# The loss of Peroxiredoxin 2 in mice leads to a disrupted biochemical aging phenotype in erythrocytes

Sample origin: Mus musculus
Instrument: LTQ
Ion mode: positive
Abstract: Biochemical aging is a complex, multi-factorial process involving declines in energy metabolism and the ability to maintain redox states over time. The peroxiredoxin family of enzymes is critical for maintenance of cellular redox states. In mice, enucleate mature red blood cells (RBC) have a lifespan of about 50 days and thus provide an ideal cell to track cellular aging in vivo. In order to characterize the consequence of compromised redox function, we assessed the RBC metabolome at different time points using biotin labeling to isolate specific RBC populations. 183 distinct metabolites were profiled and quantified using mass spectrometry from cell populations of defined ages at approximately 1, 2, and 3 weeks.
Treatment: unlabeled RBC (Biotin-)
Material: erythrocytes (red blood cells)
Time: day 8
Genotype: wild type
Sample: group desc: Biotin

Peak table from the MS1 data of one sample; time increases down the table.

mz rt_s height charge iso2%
633.6 344 3.1e4 - -
881.8 344 3.1e4 - -
589.7 344 2.8e4 - -
851.8 344 2.5e4 - -
825.9 344 2.5e4 - -
629.4 344 1.4e4 - -
665.4 344 1.3e4 - -
840.5 344 6.4e4 1 -
801.6 344 5.7e4 - -
802.5 344 5.2e4 - -
712.4 344 3.7e4 1 -
827.5 344 3.1e4 - -
649.4 344 1.9e4 - -
910.5 344 1.9e4 - -
650.5 344 1.4e4 - -
667.5 344 1.3e4 - -
885.3 344 1.3e4 - -
811.3 344 6.4e4 - -
800.5 344 6.3e4 - -
845.5 344 5.3e4 - -
690.4 344 4.0e4 1 -
788.5 344 3.7e4 - -
863.5 344 3.4e4 - -
462.4 344 3.2e4 - -
759.6 344 3.1e4 - -
718.3 344 3.0e4 - -
504.4 344 3.0e4 - -
866.4 344 2.2e4 - -
533.5 344 2.2e4 - -
641.7 344 2.2e4 - -
894.5 344 2.1e4 - -
505.4 344 2.0e4 - -
499.5 344 2.0e4 - -
671.6 344 2.0e4 - -
912.8 344 1.9e4 - -
902.3 344 1.8e4 - -
715.3 344 8.6e3 - -
481.6 345 6.2e4 - -
501.6 345 5.0e4 - -
685.6 345 4.9e4 - -
821.6 345 3.9e4 - -
367.4 345 3.7e4 - -
421.3 345 2.7e4 - -
743.6 345 2.4e4 - -
761.5 345 2.3e4 - -
745.7 345 2.3e4 - -
701.5 345 2.0e4 - -
534.5 345 1.7e4 - -
876.4 345 1.7e4 - -
937.5 345 1.5e4 - -
882.7 345 1.4e4 - -
889.5 345 1.2e4 1 -
568.4 345 1.2e4 - -
914.5 345 1.0e4 - -
824.5 345 5.4e4 1 -
336.8 345 3.4e4 - -
608.0 345 2.2e4 - -
716.5 345 2.0e4 - -
630.5 345 1.9e4 - -
717.3 345 1.9e4 - -
736.6 345 1.9e4 - -
319.3 345 1.4e4 - -
606.4 345 1.3e4 - -
844.5 346 5.1e4 - -
799.6 346 2.8e4 - -
245.1 346 2.6e4 - -
687.5 346 2.3e4 - -
535.5 346 1.5e4 - -
244.2 346 1.4e4 - -
873.8 346 1.4e4 - -
719.5 346 1.3e4 - -
573.6 346 1.3e4 - -
916.4 346 1.2e4 - -
689.7 346 8.8e3 - -
408.2 346 7.1e4 - -
343.3 346 4.0e4 - -
409.3 346 3.5e4 - -
365.4 346 2.9e4 - -
432.3 346 2.6e4 - -
587.6 346 2.4e4 - -
934.3 346 1.9e4 - -
874.5 346 1.8e4 - -
170.3 346 1.7e4 - -
352.5 346 1.6e4 - -
448.1 346 1.4e4 - -
906.6 346 1.1e4 - -
249.2 346 1.0e4 - -
362.2 346 3.3e4 - -
349.3 346 2.8e4 - -
449.6 346 2.7e4 - -
830.8 346 2.6e4 - -
364.2 346 2.5e4 - -
496.2 346 2.5e4 - -
320.2 346 2.2e4 - -
904.6 346 2.0e4 - -
424.3 346 2.0e4 - -
509.5 346 1.8e4 - -
680.5 346 1.5e4 - -
274.2 346 1.4e4 - -
228.2 346 1.1e4 - -
704.2 346 1.0e4 - -
248.2 346 9.6e3 - -
344.0 347 6.6e4 1 -
482.2 347 4.7e4 - -
435.4 347 3.9e4 - -
457.2 347 2.8e4 - -
381.4 347 1.6e4 - -
737.4 347 8.9e3 - -
892.5 347 8.4e3 - -
334.3 347 8.3e3 - -
369.5 347 6.6e4 - -
375.3 347 5.8e4 - -
171.2 347 3.4e4 - -
386.2 347 2.6e4 - -
316.2 347 2.0e4 - -
853.3 347 1.9e4 - -
298.3 347 1.6e4 - -
271.2 347 1.6e4 - -
738.6 347 1.3e4 - -
234.1 348 3.3e4 - -
502.2 348 3.1e4 - -
662.8 348 2.8e4 - -
495.7 348 2.4e4 - -
954.2 348 2.3e4 - -
528.3 348 2.1e4 - -
505.6 348 2.0e4 - -
664.4 348 1.8e4 - -
953.3 348 1.5e4 - -
291.3 348 1.2e4 - -
437.4 348 1.1e4 - -
605.8 348 8.9e3 - -
277.2 348 8.4e3 - -
868.4 348 4.4e4 - -
202.1 348 3.6e4 - -
472.4 348 2.1e4 - -
172.2 348 1.6e4 - -
533.4 348 1.3e4 - -
306.2 348 1.2e4 - -
263.3 348 7.9e3 - -
869.1 348 5.1e4 - -
870.7 348 3.1e4 1 -
191.2 348 1.3e4 - -
430.4 348 9.1e3 - -
143.1 348 8.2e3 - -
672.9 348 7.4e3 - -
853.6 349 3.6e4 - -
278.3 349 3.1e4 - -
165.0 349 2.9e4 - -
681.5 349 1.4e4 - -
851.6 349 1.2e4 - -
214.2 349 1.1e4 - -
644.2 349 9.6e3 - -
637.3 349 9.3e3 - -
873.9 349 1.3e4 - -
837.4 349 1.3e4 - -
693.3 349 1.2e4 - -
281.2 349 1.1e4 - -
636.4 349 1.1e4 - -
438.5 349 9.2e3 - -
160.4 350 2.6e4 - -
196.1 350 2.3e4 - -
164.2 350 2.2e4 - -
734.3 350 1.6e4 1 -
532.3 350 1.5e4 - -
220.1 350 1.5e4 - -
259.2 350 1.1e4 - -
638.3 350 9.8e3 - -
167.0 350 3.8e4 - -
368.4 350 3.0e4 - -
799.8 350 2.7e4 - -
733.7 350 2.4e4 - -
182.2 350 2.1e4 - -
123.2 350 2.1e4 - -
686.5 350 1.9e4 - -
689.7 350 1.8e4 - -
148.3 350 1.7e4 - -
286.3 350 1.5e4 - -
273.2 350 1.5e4 - -
287.3 350 1.4e4 - -
508.4 350 1.3e4 - -
642.5 350 1.2e4 - -
685.6 350 1.0e4 - -
176.1 350 9.2e3 - -
890.0 350 7.9e3 - -
375.3 350 7.0e4 - -
135.2 350 4.0e4 - -
197.2 350 3.8e4 - -
129.2 350 3.0e4 - -
212.2 350 2.4e4 - -
646.4 350 2.3e4 - -
352.5 350 2.1e4 - -
899.2 350 2.0e4 - -
604.1 350 2.0e4 - -
187.1 350 1.8e4 - -
258.2 350 1.6e4 - -
610.1 350 1.6e4 - -
288.2 350 1.5e4 - -
296.2 350 1.4e4 - -
318.2 350 1.3e4 - -
265.1 350 1.3e4 - -
192.2 350 1.2e4 - -
248.1 350 9.5e3 - -
149.0 351 3.5e4 - -
645.7 351 3.0e4 - -
357.3 351 2.7e4 - -
103.2 351 2.0e4 - -
667.4 351 1.8e4 - -
605.3 351 1.8e4 - -
272.2 351 1.6e4 - -
432.2 351 1.5e4 - -
328.3 351 1.5e4 - -
350.3 351 1.4e4 - -
529.6 351 1.3e4 - -
302.2 351 1.3e4 - -
262.2 351 1.1e4 - -
218.2 351 1.0e4 - -
524.1 351 1.0e4 - -
319.3 351 9.0e3 - -
252.1 351 8.3e3 - -
725.2 351 7.7e3 - -
373.2 351 4.6e4 - -
285.3 351 2.4e4 - -
428.1 351 2.2e4 - -
416.3 351 2.1e4 - -
537.5 351 2.0e4 - -
246.2 351 2.0e4 - -
470.3 351 1.9e4 - -
598.4 351 1.8e4 - -
358.2 351 1.7e4 - -
289.2 351 1.6e4 - -
616.5 351 1.5e4 - -
885.3 351 1.3e4 1 -
159.2 351 1.3e4 - -
728.4 351 1.3e4 - -
600.3 351 1.2e4 - -
282.2 351 1.2e4 - -
190.1 351 1.2e4 - -
260.2 351 1.2e4 - -
530.3 351 1.2e4 - -
222.2 351 1.1e4 - -
250.2 351 9.7e3 - -
660.7 351 7.7e3 - -
538.2 352 5.1e4 1 25
835.4 352 5.0e4 1 -
754.5 352 4.4e4 - -
601.5 352 4.2e4 - -
898.2 352 4.0e4 - -
435.5 352 4.0e4 - -
822.5 352 4.0e4 - -
839.7 352 3.6e4 - -
376.4 352 3.1e4 - -
860.1 352 2.9e4 - -
379.4 352 2.8e4 - -
471.4 352 2.5e4 - -
697.5 352 2.4e4 - -
313.2 352 2.3e4 - -
380.3 352 2.2e4 - -
477.4 352 2.2e4 - -
229.2 352 2.1e4 - -
720.0 352 2.0e4 - -
828.5 352 1.9e4 - -
721.0 352 1.7e4 - -
542.3 352 1.5e4 - -
342.1 352 1.5e4 - -
309.3 352 1.5e4 - -
270.2 352 1.3e4 - -
725.7 352 1.3e4 - -
444.1 352 1.3e4 - -
460.2 352 1.2e4 - -
611.2 352 1.1e4 - -
333.4 352 9.5e3 - -
127.2 352 9.0e3 - -
235.2 352 8.5e3 - -
696.3 352 8.5e3 - -
420.2 352 6.4e4 - -
441.3 352 6.1e4 1 -
161.0 352 6.0e4 1 27
834.4 352 5.5e4 - -
860.6 352 5.0e4 1 -
426.2 352 4.7e4 - -
844.5 352 4.5e4 1 -
173.1 352 4.5e4 - -
579.5 352 4.2e4 - -
205.1 352 4.1e4 - -
663.1 352 4.1e4 1 23
510.3 352 3.9e4 - -
675.4 352 3.5e4 1 -
377.3 352 3.3e4 - -
195.1 352 3.1e4 - -
330.1 352 3.0e4 - -
114.1 352 2.8e4 - -
382.3 352 2.7e4 - -
846.5 352 2.7e4 - -
856.5 352 2.6e4 - -
346.2 352 2.4e4 - -
331.1 352 2.3e4 - -
459.3 352 2.2e4 - -
515.5 352 2.2e4 - -
175.0 352 2.2e4 - -
625.2 352 2.0e4 - -
858.7 352 2.0e4 - -
224.1 352 2.0e4 - -
637.4 352 1.9e4 - -
268.2 352 1.9e4 - -
326.3 352 1.9e4 - -
480.2 352 1.9e4 - -
232.1 352 1.8e4 - -
850.6 352 1.8e4 - -
877.6 352 1.8e4 - -
301.2 352 1.8e4 - -
308.2 352 1.8e4 - -
888.6 352 1.8e4 - -
283.2 352 1.8e4 - -
883.2 352 1.7e4 - -
819.3 352 1.6e4 - -
560.5 352 1.5e4 - -
236.2 352 1.5e4 - -
314.3 352 1.5e4 - -
104.2 352 1.4e4 - -
213.1 352 1.4e4 - -
247.1 352 1.4e4 - -
849.5 352 1.3e4 - -
339.2 352 1.3e4 - -
494.2 352 1.3e4 - -
155.1 352 1.2e4 - -
561.3 352 1.2e4 - -
546.4 352 1.2e4 - -
772.7 352 1.2e4 - -
305.3 352 1.1e4 - -
591.4 352 1.1e4 - -
544.1 352 8.0e3 - -
807.8 353 6.1e4 - -
180.2 353 4.6e4 - -
477.9 353 4.6e4 1 -
204.2 353 3.9e4 - -
166.1 353 3.6e4 - -
210.2 353 3.1e4 - -
882.6 353 3.0e4 - -
387.3 353 2.9e4 - -
147.2 353 2.8e4 - -
466.1 353 2.7e4 - -
557.6 353 2.7e4 - -
431.4 353 2.7e4 - -
168.1 353 2.6e4 - -
299.2 353 2.6e4 - -
208.2 353 2.5e4 - -
207.1 353 2.4e4 - -
900.3 353 1.9e4 - -
174.2 353 1.8e4 - -
240.2 353 1.8e4 - -
184.2 353 1.8e4 - -
317.3 353 1.8e4 - -
223.1 353 1.8e4 - -
194.3 353 1.7e4 - -
179.1 353 1.7e4 - -
865.7 353 1.6e4 - -
863.7 353 1.6e4 - -
516.5 353 1.5e4 - -
124.1 353 1.5e4 - -
472.3 353 1.5e4 - -
100.2 353 1.5e4 - -
582.5 353 1.5e4 - -
294.2 353 1.5e4 - -
680.2 353 1.4e4 - -
215.2 353 1.4e4 - -
230.2 353 1.4e4 - -
157.2 353 1.4e4 - -
158.2 353 1.3e4 - -
277.3 353 1.3e4 - -
221.1 353 1.2e4 - -
827.6 353 1.2e4 - -
267.2 353 1.1e4 - -
264.2 353 1.0e4 - -
635.5 353 1.0e4 - -
577.4 353 7.8e3 - -
617.7 353 7.7e3 - -
436.1 353 4.8e4 1 26
557.4 353 4.7e4 - -
152.2 353 4.5e4 - -
201.0 353 3.9e4 - -
482.2 353 3.8e4 - -
786.9 353 3.8e4 - -
385.3 353 3.6e4 - -
535.6 353 3.5e4 - -
926.6 353 3.3e4 1 -
511.3 353 2.3e4 - -
217.2 353 2.2e4 - -
547.4 353 2.2e4 1 -
206.2 353 2.1e4 - -
280.2 353 2.1e4 - -
177.1 353 2.1e4 - -
312.4 353 2.0e4 - -
239.2 353 2.0e4 - -
381.4 353 2.0e4 - -
520.3 353 2.0e4 - -
572.5 353 1.9e4 - -
868.9 353 1.7e4 - -
428.5 353 1.7e4 - -
512.3 353 1.7e4 - -
189.2 353 1.4e4 - -
